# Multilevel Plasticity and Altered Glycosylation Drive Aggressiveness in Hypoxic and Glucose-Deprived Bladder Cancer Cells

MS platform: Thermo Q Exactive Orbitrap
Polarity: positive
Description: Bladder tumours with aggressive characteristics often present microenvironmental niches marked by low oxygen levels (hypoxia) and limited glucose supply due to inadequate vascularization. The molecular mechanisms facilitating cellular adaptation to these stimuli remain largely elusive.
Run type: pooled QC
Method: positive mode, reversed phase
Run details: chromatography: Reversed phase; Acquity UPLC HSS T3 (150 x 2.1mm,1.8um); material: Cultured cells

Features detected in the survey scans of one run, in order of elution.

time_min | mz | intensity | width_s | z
0.64 | 136.0386 | 8.4e4 | 8 | -
0.64 | 88.1127 | 6.1e4 | 14 | -
0.64 | 155.1431 | 5.1e4 | 9 | -
0.66 | 153.9485 | 3.5e5 | 7 | -
0.66 | 84.0120 | 2.9e5 | 8 | -
0.66 | 89.1080 | 2.8e5 | 7 | -
0.66 | 215.9934 | 2.8e5 | 8 | -
0.66 | 72.0815 | 2.7e5 | 7 | -
0.66 | 239.9665 | 2.7e5 | 7 | -
0.66 | 142.0350 | 2.6e5 | 9 | -
0.66 | 190.9793 | 2.5e5 | 7 | -
0.66 | 241.9995 | 2.3e5 | 5 | -
0.66 | 168.0254 | 2.3e5 | 9 | -
0.66 | 124.0246 | 2.1e5 | 7 | -
0.66 | 74.5313 | 2.1e5 | 5 | -
0.66 | 201.0608 | 1.8e5 | 5 | -
0.66 | 192.9764 | 1.8e5 | 7 | -
0.66 | 83.0153 | 1.8e5 | 7 | -
0.66 | 223.9888 | 1.7e5 | 7 | -
0.66 | 95.0444 | 1.7e5 | 7 | -
0.66 | 105.9634 | 1.6e5 | 5 | -
0.66 | 216.9507 | 1.6e5 | 7 | -
0.66 | 165.0509 | 1.5e5 | 5 | -
0.66 | 121.9582 | 1.5e5 | 7 | -
0.66 | 141.0508 | 1.4e5 | 7 | -
0.66 | 136.0173 | 1.4e5 | 23 | -
0.66 | 118.0352 | 1.3e5 | 7 | -
0.66 | 105.0037 | 1.3e5 | 5 | -
0.66 | 221.9308 | 1.2e5 | 5 | -
0.66 | 93.6025 | 1.2e5 | 8 | -
0.66 | 94.5460 | 1.2e5 | 7 | -
0.66 | 167.9633 | 1.1e5 | 5 | -
0.66 | 194.9751 | 1.1e5 | 5 | -
0.66 | 74.0342 | 9.4e4 | 5 | -
0.66 | 94.5474 | 9.3e4 | 5 | -
0.66 | 146.0299 | 8.7e4 | 5 | -
0.66 | 117.1025 | 7.8e4 | 38 | -
0.66 | 136.0836 | 6.5e4 | 16 | -
0.66 | 109.0111 | 5.5e4 | 9 | -
0.68 | 189.1347 | 1.3e5 | 8 | -
0.68 | 161.1286 | 6.4e4 | 5 | -
0.68 | 83.0610 | 6.4e4 | 34 | -
0.68 | 189.1729 | 6.3e4 | 5 | -
0.71 | 110.0716 | 2.0e5 | 7 | -
0.71 | 170.0924 | 9.5e4 | 8 | -
0.73 | 157.0835 | 3.3e5 | 8 | -
0.73 | 185.1149 | 3.1e5 | 7 | -
0.73 | 101.0037 | 2.5e5 | 5 | -
0.73 | 129.0524 | 2.4e5 | 7 | -
0.73 | 168.9655 | 2.2e5 | 5 | -
0.73 | 171.0995 | 1.6e5 | 12 | -
0.73 | 140.9715 | 1.6e5 | 4 | -
0.73 | 309.2034 | 9.7e4 | 5 | -
0.73 | 143.0683 | 7.5e4 | 8 | -
0.73 | 267.1930 | 5.9e4 | 5 | -
0.75 | 191.1042 | 2.5e5 | 8 | -
0.75 | 219.0828 | 2.0e5 | 5 | -
0.75 | 237.1461 | 1.9e5 | 5 | -
0.75 | 111.0533 | 1.6e5 | 5 | -
0.75 | 125.0211 | 1.6e5 | 7 | -
0.75 | 257.0420 | 1.6e5 | 5 | -
0.75 | 233.0209 | 1.6e5 | 5 | -
0.75 | 183.0628 | 1.5e5 | 5 | -
0.75 | 189.1598 | 1.4e5 | 5 | -
0.75 | 209.1148 | 1.4e5 | 5 | -
0.75 | 320.8679 | 1.3e5 | 5 | -
0.75 | 150.0889 | 1.2e5 | 5 | -
0.75 | 178.0587 | 1.2e5 | 7 | -
0.75 | 197.0785 | 1.0e5 | 5 | -
0.75 | 467.1019 | 1.0e5 | 5 | -
0.75 | 177.0910 | 8.9e4 | 192 | -
0.75 | 193.1313 | 7.5e4 | 5 | -
0.75 | 413.2660 | 7.1e4 | 5 | -
0.75 | 181.0835 | 6.3e4 | 5 | -
0.75 | 193.1198 | 6.1e4 | 5 | -
0.77 | 265.1117 | 3.4e5 | 5 | -
0.77 | 197.1010 | 2.1e5 | 5 | -
0.77 | 122.0716 | 1.1e5 | 9 | -
0.79 | 104.1190 | 3.4e5 | 8 | -
0.79 | 106.1116 | 3.0e5 | 5 | -
0.79 | 114.8930 | 2.7e5 | 4 | -
0.79 | 399.1444 | 2.5e5 | 5 | -
0.79 | 193.9827 | 2.0e5 | 5 | -
0.79 | 124.9378 | 1.1e5 | 8 | -
0.79 | 274.9903 | 8.7e4 | 5 | -
0.82 | 158.9221 | 3.0e5 | 8 | -
0.82 | 326.0141 | 2.5e5 | 4 | -
0.82 | 133.0608 | 2.1e5 | 9 | -
0.82 | 88.0400 | 1.5e5 | 9 | -
0.82 | 116.0346 | 1.4e5 | 8 | -
0.82 | 174.8960 | 6.2e4 | 5 | -
0.84 | 262.9068 | 2.5e5 | 6 | -
0.84 | 262.8973 | 2.4e5 | 9 | -
0.84 | 137.1325 | 2.3e5 | 360 | -
0.84 | 284.8791 | 2.0e5 | 9 | -
0.84 | 253.0083 | 1.9e5 | 8 | -
0.84 | 300.8532 | 1.5e5 | 9 | -
0.84 | 210.9328 | 1.4e5 | 6 | -
0.84 | 278.8713 | 1.4e5 | 8 | -
0.84 | 104.0980 | 1.3e5 | 6 | -
